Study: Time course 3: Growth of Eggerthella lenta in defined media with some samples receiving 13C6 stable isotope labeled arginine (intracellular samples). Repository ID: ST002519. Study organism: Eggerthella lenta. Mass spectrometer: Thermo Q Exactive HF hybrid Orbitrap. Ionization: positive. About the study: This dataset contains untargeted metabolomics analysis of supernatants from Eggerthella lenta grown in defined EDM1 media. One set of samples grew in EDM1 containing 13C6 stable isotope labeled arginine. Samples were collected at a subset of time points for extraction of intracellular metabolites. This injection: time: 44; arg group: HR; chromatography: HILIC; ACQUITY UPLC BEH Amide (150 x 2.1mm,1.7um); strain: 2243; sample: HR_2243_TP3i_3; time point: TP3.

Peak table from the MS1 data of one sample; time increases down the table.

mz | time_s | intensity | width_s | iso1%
110.0602 | 333 | 5.4e4 | 17 | -
90.0914 | 333 | 2.2e5 | 2 | -
209.0923 | 333 | 5.9e4 | 73 | -
214.0415 | 333 | 5.8e4 | 8 | -
77.0389 | 335 | 6.8e5 | 7 | -
90.0915 | 335 | 6.2e5 | 4 | -
60.0645 | 335 | 3.5e5 | 4 | -
214.0673 | 335 | 2.2e5 | 10 | -
214.1268 | 335 | 9.1e4 | 11 | -
198.1952 | 335 | 8.5e4 | 20 | -
182.9950 | 335 | 7.4e4 | 7 | -
214.0496 | 335 | 5.7e4 | 5 | -
208.1813 | 335 | 5.3e4 | 5 | -
76.0775 | 336 | 2.5e5 | 3 | -
196.1791 | 336 | 2.0e5 | 19 | -
148.0428 | 336 | 1.9e5 | 25 | -
434.7810 | 336 | 1.4e5 | 3 | 59
197.1678 | 336 | 1.1e5 | 49 | -
146.1177 | 336 | 9.8e4 | 4 | -
141.9653 | 336 | 8.4e4 | 12 | -
313.1435 | 336 | 5.8e4 | 111 | -
214.2037 | 336 | 5.6e4 | 30 | -
214.1332 | 336 | 5.5e4 | 6 | -
218.1535 | 336 | 4.9e4 | 62 | -
233.1220 | 336 | 7.0e4 | 121 | -
60.0446 | 337 | 5.4e5 | 4 | -
76.0780 | 337 | 3.8e5 | 3 | -
60.0640 | 337 | 3.6e5 | 42 | -
215.1035 | 337 | 1.2e5 | 45 | -
99.0137 | 337 | 4.9e4 | 3 | -
78.0422 | 337 | 4.7e4 | 7 | -
214.0351 | 338 | 2.2e5 | 7 | -
196.2209 | 338 | 6.8e4 | 17 | -
183.9830 | 338 | 4.6e4 | 8 | -
199.1808 | 339 | 5.2e5 | 5 | 12
196.1616 | 339 | 2.1e5 | 15 | -
60.0576 | 339 | 1.1e5 | 5 | -
70.0653 | 340 | 4.2e5 | 11 | -
136.1115 | 340 | 2.7e5 | 4 | -
112.0870 | 340 | 2.1e5 | 4 | -
116.1004 | 340 | 1.2e5 | 4 | -
127.1231 | 340 | 8.6e4 | 5 | -
196.1871 | 340 | 5.5e4 | 19 | -
434.7806 | 340 | 1.1e5 | 4 | -
256.1004 | 340 | 9.3e4 | 5 | -
106.0499 | 340 | 6.3e4 | 6 | -
153.1250 | 340 | 6.0e4 | 7 | -
170.1290 | 340 | 5.5e4 | 21 | -
606.3695 | 340 | 5.0e4 | 7 | -
60.0446 | 342 | 5.4e5 | 14 | -
77.0389 | 342 | 6.2e5 | 2 | -
104.1071 | 342 | 6.2e5 | 4 | -
285.2017 | 342 | 2.1e5 | 3 | -
74.0941 | 342 | 7.2e4 | 10 | -
196.1193 | 342 | 6.7e4 | 19 | -
252.0453 | 342 | 4.6e4 | 39 | -
214.1440 | 343 | 2.0e5 | 5 | -
214.0447 | 343 | 4.7e4 | 6 | -
214.0322 | 343 | 3.2e5 | 5 | 13
214.9772 | 343 | 8.6e4 | 6 | -
214.0531 | 343 | 5.4e4 | 4 | -
239.1495 | 343 | 4.5e4 | 21 | -
214.1503 | 344 | 2.5e5 | 7 | -
214.1121 | 344 | 2.2e5 | 4 | -
142.0040 | 344 | 2.1e5 | 97 | -
150.0585 | 344 | 2.0e5 | 65 | -
198.1769 | 345 | 2.7e5 | 32 | -
214.0638 | 345 | 1.8e5 | 5 | -
214.1195 | 345 | 1.2e5 | 10 | -
150.1253 | 345 | 1.0e5 | 4 | -
182.9951 | 345 | 5.9e4 | 3 | -
112.0506 | 345 | 5.2e4 | 4 | -
213.8677 | 345 | 5.1e4 | 4 | -
159.0266 | 345 | 5.0e4 | 15 | -
98.5121 | 345 | 5.5e5 | 4 | -
241.2040 | 345 | 4.7e5 | 4 | 32
90.0915 | 345 | 1.5e5 | 4 | -
141.9536 | 345 | 6.4e4 | 4 | -
198.1740 | 345 | 5.6e4 | 6 | -
182.9759 | 345 | 4.6e4 | 6 | -
214.0362 | 346 | 1.3e5 | 3 | -
267.1742 | 346 | 1.0e5 | 3 | -
74.0941 | 346 | 6.6e4 | 10 | -
280.1690 | 346 | 4.4e4 | 3 | -
214.9719 | 347 | 1.4e5 | 10 | -
213.2128 | 347 | 1.3e5 | 7 | -
266.1534 | 347 | 9.3e4 | 3 | -
197.1679 | 347 | 7.9e4 | 10 | -
214.1464 | 347 | 3.0e5 | 9 | -
60.0576 | 347 | 1.1e5 | 19 | -
196.1517 | 347 | 7.8e4 | 14 | -
74.0602 | 348 | 5.9e5 | 4 | -
214.0706 | 348 | 3.5e5 | 5 | -
214.0305 | 349 | 3.0e5 | 7 | 14
158.0241 | 349 | 1.3e5 | 6 | -
152.0707 | 349 | 8.7e4 | 3 | -
162.1127 | 350 | 5.8e5 | 6 | 9
105.0449 | 350 | 1.7e5 | 186 | -
141.1024 | 350 | 4.8e4 | 14 | -
106.0500 | 350 | 5.8e4 | 15 | -
188.1290 | 350 | 4.5e4 | 8 | -
214.1155 | 351 | 1.2e5 | 7 | -
196.2203 | 351 | 7.0e4 | 38 | -
446.2600 | 351 | 5.9e4 | 6 | -
141.9655 | 351 | 5.4e4 | 12 | -
228.2321 | 351 | 4.4e4 | 64 | -
226.0903 | 351 | 4.4e4 | 4 | -
196.1805 | 352 | 1.9e5 | 16 | -
214.1237 | 352 | 8.8e4 | 7 | -
214.0345 | 352 | 2.8e5 | 3 | -
258.1269 | 352 | 8.1e4 | 38 | -
222.1489 | 352 | 7.6e4 | 5 | -
294.1735 | 352 | 5.6e4 | 26 | -
214.1497 | 353 | 2.6e5 | 14 | -
402.2339 | 353 | 7.4e4 | 5 | -
358.2076 | 353 | 9.8e4 | 6 | -
213.2074 | 353 | 8.4e4 | 8 | -
214.0567 | 354 | 8.8e4 | 6 | -
214.1322 | 354 | 5.0e4 | 6 | -
112.0507 | 355 | 7.5e4 | 4 | -
113.0540 | 355 | 6.3e4 | 3 | -
141.9523 | 355 | 4.7e4 | 5 | -
72.0809 | 355 | 7.6e5 | 3 | -
186.1128 | 355 | 7.0e4 | 3 | -
196.1198 | 355 | 6.8e4 | 7 | -
161.0923 | 356 | 1.0e5 | 4 | -
118.0687 | 356 | 6.3e4 | 4 | -
162.0956 | 356 | 6.2e4 | 4 | -
454.1310 | 356 | 4.4e4 | 4 | -
214.1434 | 357 | 1.8e5 | 6 | -
198.1769 | 357 | 2.3e5 | 6 | -
314.1810 | 358 | 1.7e5 | 5 | -
140.9960 | 358 | 1.3e5 | 8 | -
196.1560 | 358 | 9.6e4 | 46 | -
198.1956 | 358 | 8.3e4 | 10 | -
154.1088 | 358 | 7.8e4 | 4 | -
231.1302 | 358 | 6.4e4 | 9 | -
194.1388 | 358 | 5.3e4 | 21 | -
254.2234 | 358 | 5.1e4 | 43 | -
214.2112 | 358 | 5.0e4 | 35 | -
113.9638 | 358 | 7.2e5 | 8 | -
77.0390 | 358 | 6.8e5 | 11 | -
214.1469 | 358 | 3.1e5 | 28 | -
196.1803 | 358 | 2.1e5 | 16 | -
215.1052 | 358 | 1.3e5 | 38 | -
343.2122 | 358 | 4.4e4 | 72 | -
214.1088 | 359 | 3.2e5 | 18 | -
214.1367 | 359 | 4.7e4 | 13 | -
106.0864 | 360 | 7.6e4 | 6 | -
226.0904 | 360 | 6.9e4 | 3 | -
214.0289 | 361 | 2.4e5 | 3 | -
214.0527 | 361 | 6.0e4 | 8 | -
152.0475 | 362 | 7.7e4 | 101 | -
213.2075 | 362 | 7.2e4 | 4 | -
70.0653 | 362 | 3.1e5 | 38 | -
197.1677 | 362 | 1.0e5 | 21 | -
74.0942 | 362 | 7.3e4 | 16 | -
273.2073 | 363 | 1.1e5 | 3 | -
214.9772 | 363 | 7.7e4 | 4 | -
77.0374 | 364 | 9.1e4 | 27 | -
113.9638 | 365 | 5.4e5 | 21 | -
224.1284 | 365 | 2.6e5 | 4 | -
90.0914 | 365 | 1.4e5 | 6 | -
265.1775 | 365 | 1.0e5 | 31 | -
240.2068 | 365 | 6.8e4 | 43 | -
214.1324 | 365 | 4.6e4 | 6 | -
216.0734 | 365 | 4.5e4 | 8 | -
196.1561 | 365 | 8.5e4 | 7 | -
234.1153 | 365 | 6.0e4 | 105 | -
77.0390 | 367 | 6.2e5 | 3 | -
196.1836 | 367 | 8.9e4 | 68 | -
106.0498 | 367 | 5.4e4 | 6 | -
73.0762 | 367 | 1.9e5 | 45 | -
198.1948 | 367 | 6.7e4 | 13 | -
362.7597 | 368 | 1.8e5 | 5 | 46
242.1765 | 368 | 1.1e5 | 7 | -
140.9963 | 368 | 1.0e5 | 9 | -
196.1519 | 368 | 6.4e4 | 8 | -
214.0702 | 369 | 3.3e5 | 4 | -
198.1769 | 369 | 2.4e5 | 20 | -
78.0423 | 369 | 6.2e4 | 7 | -
223.0545 | 369 | 4.5e4 | 30 | -
384.7726 | 369 | 6.8e5 | 5 | 54
60.0559 | 369 | 4.4e5 | 32 | -
351.2438 | 369 | 2.8e5 | 4 | -
256.8510 | 369 | 2.0e5 | 4 | 63
140.0899 | 369 | 9.5e4 | 4 | -
336.5686 | 369 | 8.5e4 | 3 | 67
159.0267 | 369 | 4.9e4 | 54 | -
208.1699 | 369 | 4.5e4 | 70 | -
214.0677 | 370 | 2.3e5 | 3 | -
119.0921 | 370 | 1.8e5 | 3 | -
216.1605 | 370 | 1.3e5 | 3 | -
102.0848 | 370 | 1.2e5 | 3 | -
221.1701 | 371 | 7.4e5 | 4 | 23
214.0292 | 371 | 2.7e5 | 9 | -
351.5780 | 371 | 2.2e5 | 4 | 37
526.3620 | 371 | 1.7e5 | 4 | 66
137.0460 | 371 | 1.3e5 | 4 | -
287.2180 | 371 | 9.6e4 | 3 | -
217.0981 | 371 | 6.8e4 | 40 | -
196.1180 | 371 | 6.3e4 | 4 | -
269.0886 | 371 | 6.0e4 | 3 | -
121.0924 | 371 | 5.9e4 | 2 | -
214.0397 | 371 | 5.7e4 | 9 | -
97.9689 | 372 | 7.2e5 | 16 | -
196.1799 | 373 | 2.1e5 | 18 | -
445.6361 | 373 | 1.4e5 | 6 | 83
214.0572 | 373 | 8.4e4 | 11 | -
198.1959 | 373 | 7.9e4 | 12 | -
334.7297 | 373 | 6.9e4 | 3 | -
334.4793 | 373 | 6.4e4 | 7 | -
214.1122 | 374 | 2.3e5 | 9 | -
170.0926 | 374 | 1.6e5 | 4 | -
485.3590 | 374 | 1.5e5 | 3 | 31
244.1560 | 374 | 1.3e5 | 4 | -
199.1573 | 374 | 1.2e5 | 4 | -
244.1856 | 374 | 7.2e4 | 5 | -
196.1525 | 374 | 6.3e4 | 6 | -
78.0423 | 374 | 4.6e4 | 6 | -
214.1157 | 374 | 1.2e5 | 16 | -
197.1679 | 375 | 9.1e4 | 14 | -
77.0390 | 375 | 7.2e5 | 14 | -
76.0758 | 375 | 7.1e5 | 2 | -
214.0335 | 375 | 3.4e5 | 24 | -
207.1128 | 375 | 2.2e5 | 3 | -
231.1302 | 375 | 7.3e4 | 7 | -
196.1208 | 375 | 6.1e4 | 12 | -
286.2142 | 376 | 4.0e5 | 2 | -
230.1405 | 376 | 2.5e5 | 6 | -
130.0864 | 376 | 2.0e5 | 25 | -
214.0535 | 376 | 7.0e4 | 4 | -
200.0744 | 376 | 5.7e4 | 30 | -
195.1233 | 376 | 5.7e4 | 25 | -
214.0492 | 377 | 9.3e4 | 12 | -
214.1333 | 377 | 6.9e4 | 6 | -
214.0366 | 377 | 1.3e5 | 4 | -
261.1271 | 379 | 2.1e5 | 7 | -
214.0570 | 379 | 8.5e4 | 7 | -
277.8604 | 379 | 4.9e4 | 45 | -
78.0421 | 379 | 4.7e4 | 3 | -
60.0446 | 380 | 2.8e5 | 3 | -
196.2182 | 380 | 5.3e4 | 9 | -
75.0999 | 381 | 3.9e5 | 5 | -
214.0601 | 381 | 1.2e5 | 4 | -
145.1702 | 381 | 9.0e4 | 29 | -
196.1513 | 381 | 6.2e4 | 8 | -
106.0499 | 381 | 5.5e4 | 11 | -
193.9299 | 381 | 5.1e4 | 55 | -
244.1561 | 381 | 8.8e4 | 3 | -
202.1461 | 381 | 6.8e4 | 3 | -
136.0970 | 381 | 6.4e4 | 5 | -
217.0980 | 381 | 6.3e4 | 15 | -
270.1551 | 382 | 1.2e5 | 6 | -
213.2076 | 382 | 8.9e4 | 15 | -
253.1280 | 382 | 8.5e4 | 6 | -
214.9774 | 382 | 8.1e4 | 15 | -
146.1178 | 382 | 6.6e4 | 6 | -
196.1871 | 382 | 5.6e4 | 33 | -
196.1178 | 382 | 5.1e4 | 10 | -
214.0479 | 383 | 6.7e4 | 9 | -
173.1286 | 383 | 3.2e5 | 4 | 8
214.0299 | 383 | 2.8e5 | 4 | -
106.0864 | 383 | 2.2e5 | 5 | -
214.1261 | 383 | 9.7e4 | 10 | -
196.1658 | 384 | 4.3e5 | 9 | 17
90.0551 | 384 | 4.3e5 | 6 | -
158.0241 | 384 | 1.2e5 | 5 | -
197.1678 | 384 | 9.9e4 | 22 | -
107.0704 | 384 | 9.5e4 | 112 | -
106.0499 | 384 | 6.2e4 | 15 | -
209.9459 | 384 | 5.1e4 | 38 | -
120.0809 | 385 | 3.2e5 | 52 | -
196.1794 | 385 | 1.8e5 | 27 | -
120.1036 | 385 | 1.4e5 | 19 | -
136.0620 | 385 | 1.3e5 | 62 | -
219.0482 | 385 | 5.5e4 | 53 | -
152.0569 | 385 | 4.6e4 | 8 | -
198.1770 | 385 | 2.6e5 | 7 | -
196.1616 | 385 | 2.4e5 | 36 | -
215.1050 | 385 | 9.4e4 | 5 | -
196.2202 | 385 | 6.4e4 | 19 | -
198.1957 | 385 | 6.3e4 | 5 | -
196.1561 | 386 | 9.9e4 | 21 | -
260.1511 | 386 | 5.9e4 | 83 | -
137.1075 | 386 | 4.4e4 | 3 | -
216.0811 | 386 | 9.2e4 | 5 | -
88.0758 | 387 | 2.7e5 | 5 | -
73.0761 | 388 | 1.8e5 | 6 | -
170.0273 | 388 | 8.5e4 | 37 | -
214.1317 | 388 | 5.0e4 | 6 | -
196.1882 | 388 | 4.5e4 | 8 | -
75.0935 | 388 | 4.5e4 | 25 | -
77.0389 | 389 | 7.3e5 | 8 | -
214.1480 | 389 | 3.2e5 | 13 | -
214.1155 | 389 | 1.1e5 | 14 | -
214.0565 | 389 | 9.0e4 | 13 | -
88.1121 | 389 | 8.3e4 | 34 | -
118.0675 | 389 | 7.0e4 | 30 | -
217.0980 | 389 | 6.5e4 | 29 | -
74.1081 | 389 | 4.4e4 | 25 | -
70.0653 | 390 | 2.5e5 | 3 | -
60.0446 | 390 | 2.5e5 | 7 | -
180.1020 | 390 | 1.9e5 | 3 | -
214.1193 | 390 | 6.6e4 | 5 | -
214.1263 | 390 | 6.5e4 | 5 | -
214.0499 | 390 | 5.7e4 | 5 | -
214.0300 | 390 | 2.8e5 | 6 | -
198.1769 | 390 | 2.4e5 | 16 | -
150.0585 | 390 | 2.1e5 | 32 | -
214.1122 | 390 | 2.0e5 | 18 | -
64.0159 | 390 | 6.6e4 | 26 | -
196.1178 | 390 | 6.3e4 | 10 | -
239.1496 | 390 | 4.6e4 | 17 | -
90.0551 | 391 | 4.8e5 | 5 | -
116.1071 | 391 | 2.0e5 | 10 | -
73.0761 | 391 | 1.9e5 | 6 | -
125.1075 | 391 | 1.1e5 | 26 | -
75.0999 | 392 | 4.5e5 | 8 | -
267.2139 | 392 | 2.7e5 | 3 | -
214.9715 | 392 | 1.4e5 | 13 | -
93.0739 | 392 | 8.3e4 | 57 | -
95.0492 | 392 | 2.0e5 | 73 | -
100.1122 | 392 | 2.0e5 | 65 | -
198.1951 | 392 | 7.6e4 | 9 | -
88.0951 | 392 | 5.7e4 | 31 | -
214.0706 | 393 | 3.7e5 | 13 | 8
214.1445 | 393 | 3.0e5 | 11 | 13
146.1178 | 393 | 2.8e5 | 5 | -
105.0448 | 393 | 1.6e5 | 6 | -
215.1048 | 393 | 9.4e4 | 7 | -
76.0758 | 393 | 8.5e4 | 4 | -
196.1527 | 393 | 6.3e4 | 3 | -
196.1804 | 394 | 1.8e5 | 30 | -
198.1952 | 394 | 6.2e4 | 13 | -
133.9270 | 394 | 4.6e4 | 15 | -
163.1287 | 396 | 3.8e5 | 3 | -
140.0820 | 396 | 6.0e4 | 3 | -
196.1525 | 396 | 5.3e4 | 15 | -
214.0324 | 397 | 3.2e5 | 14 | -
70.0653 | 397 | 2.9e5 | 10 | -
60.0446 | 397 | 2.6e5 | 6 | -
214.0674 | 397 | 2.3e5 | 8 | -
196.1204 | 397 | 8.5e4 | 31 | -
231.1030 | 397 | 7.6e4 | 29 | -
106.0499 | 397 | 4.8e4 | 6 | -
90.0551 | 397 | 4.2e5 | 8 | 6
120.0656 | 397 | 2.4e5 | 5 | -
213.2074 | 397 | 8.1e4 | 10 | -
214.0440 | 397 | 7.1e4 | 6 | -
195.1231 | 397 | 4.5e4 | 14 | -
77.0389 | 398 | 6.5e5 | 10 | 7
95.0492 | 398 | 1.8e5 | 9 | -
713.0679 | 398 | 1.6e5 | 6 | 18
711.0713 | 398 | 1.4e5 | 6 | 17
130.0501 | 398 | 9.0e4 | 15 | -
709.0741 | 398 | 6.6e4 | 6 | 42
360.2017 | 399 | 1.1e5 | 3 | -
214.1191 | 399 | 8.7e4 | 3 | -
218.0912 | 399 | 5.3e4 | 35 | -
214.1293 | 399 | 4.7e4 | 6 | -
84.9113 | 399 | 1.4e5 | 2 | -
717.0620 | 399 | 6.5e4 | 6 | -
86.9087 | 401 | 1.5e5 | 3 | -
214.9773 | 401 | 6.7e4 | 4 | -
214.1381 | 401 | 5.4e4 | 14 | -
244.1003 | 401 | 5.2e4 | 3 | -
84.9114 | 401 | 4.4e5 | 4 | -
197.1680 | 401 | 7.0e4 | 11 | -
198.1962 | 401 | 6.9e4 | 8 | -
196.1866 | 401 | 6.3e4 | 6 | -
206.0852 | 402 | 1.9e5 | 5 | -
210.1125 | 402 | 1.2e5 | 4 | -
214.1227 | 402 | 5.1e4 | 6 | -
214.0604 | 403 | 8.7e4 | 19 | -
214.1260 | 403 | 5.7e4 | 4 | -
122.0813 | 403 | 5.0e4 | 4 | -
191.0847 | 403 | 1.3e5 | 3 | -
60.0640 | 403 | 1.0e5 | 8 | -
146.9806 | 403 | 9.6e4 | 4 | -
150.1253 | 404 | 2.2e5 | 3 | -
214.0287 | 404 | 1.6e5 | 5 | -
145.1086 | 404 | 1.4e5 | 4 | -
125.0711 | 404 | 8.3e4 | 11 | -
184.9333 | 404 | 7.1e4 | 6 | -
208.1806 | 404 | 5.2e4 | 9 | -
186.9298 | 404 | 4.7e4 | 6 | -
197.1677 | 406 | 6.8e4 | 14 | -
78.0422 | 406 | 4.9e4 | 4 | -
120.0657 | 406 | 2.6e5 | 40 | -
149.0922 | 406 | 8.9e4 | 2 | -
140.9959 | 406 | 4.9e4 | 10 | -
151.1094 | 406 | 4.5e4 | 4 | -
159.0919 | 407 | 4.1e5 | 2 | 7
265.1119 | 407 | 4.1e5 | 4 | -
146.0602 | 407 | 3.4e5 | 3 | -
106.0864 | 407 | 2.4e5 | 6 | -
130.0653 | 407 | 2.0e5 | 5 | -
132.0810 | 407 | 1.8e5 | 3 | -
144.0810 | 407 | 1.8e5 | 4 | -
